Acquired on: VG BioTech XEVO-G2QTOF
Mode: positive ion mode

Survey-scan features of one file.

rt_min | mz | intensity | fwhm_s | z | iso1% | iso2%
6.11 | 130.964 | 6.1e2 | 1 | - | - | -
6.11 | 182.983 | 4.5e2 | 2 | - | - | -
6.12 | 182.986 | 4.3e2 | 1 | - | - | -
6.12 | 130.967 | 6.3e2 | 4 | - | - | -
6.13 | 202.052 | 4.9e2 | 1 | - | - | -
6.13 | 169.979 | 6.5e2 | 1 | - | - | -
6.14 | 128.951 | 4.4e2 | 2 | - | - | -
6.15 | 139.113 | 5.6e2 | 1 | - | - | -
6.17 | 321.213 | 6.4e2 | 1 | - | - | -
6.17 | 233.192 | 3.6e2 | 1 | - | - | -
6.18 | 128.950 | 5.2e2 | 6 | - | - | -
6.18 | 130.967 | 6.6e2 | 4 | - | - | -
6.19 | 321.206 | 5.2e2 | 1 | - | - | -
6.19 | 130.964 | 3.8e2 | 1 | - | - | -
6.20 | 112.018 | 4.6e2 | 2 | - | - | -
6.20 | 367.247 | 5.1e2 | 3 | - | - | -
6.23 | 226.180 | 8.8e2 | 2 | 1 | 12 | -
6.24 | 182.986 | 5.3e2 | 2 | - | - | -
6.26 | 186.957 | 9.8e2 | 13 | - | - | -
6.26 | 130.964 | 4.5e2 | 3 | - | - | -
6.27 | 171.992 | 3.5e2 | 2 | - | - | -
6.28 | 139.990 | 3.8e2 | 2 | - | - | -
6.28 | 550.315 | 9.9e2 | 3 | - | - | -
6.29 | 169.977 | 8.8e2 | 4 | - | - | -
6.30 | 182.982 | 4.6e2 | 1 | - | - | -
6.30 | 182.986 | 3.9e2 | 1 | - | - | -
6.30 | 116.072 | 3.9e2 | 1 | - | - | -
6.31 | 169.974 | 4.1e2 | 1 | - | - | -
6.31 | 182.985 | 6.8e2 | 1 | - | - | -
6.32 | 139.988 | 3.5e2 | 1 | - | - | -
6.32 | 110.020 | 6.5e2 | 3 | - | - | -
6.33 | 112.018 | 4.2e2 | 1 | - | - | -
6.33 | 154.990 | 4.7e2 | 3 | - | - | -
6.33 | 186.956 | 8.8e2 | 7 | - | - | -
6.34 | 154.993 | 3.5e2 | 1 | - | - | -
6.35 | 367.246 | 4.7e2 | 1 | - | - | -
6.35 | 600.298 | 3.9e2 | 1 | 1 | 36 | -
6.35 | 169.981 | 5.0e2 | 2 | - | - | -
6.36 | 529.303 | 8.4e2 | 1 | 1 | 27 | -
6.37 | 367.249 | 6.0e2 | 2 | 1 | 25 | -
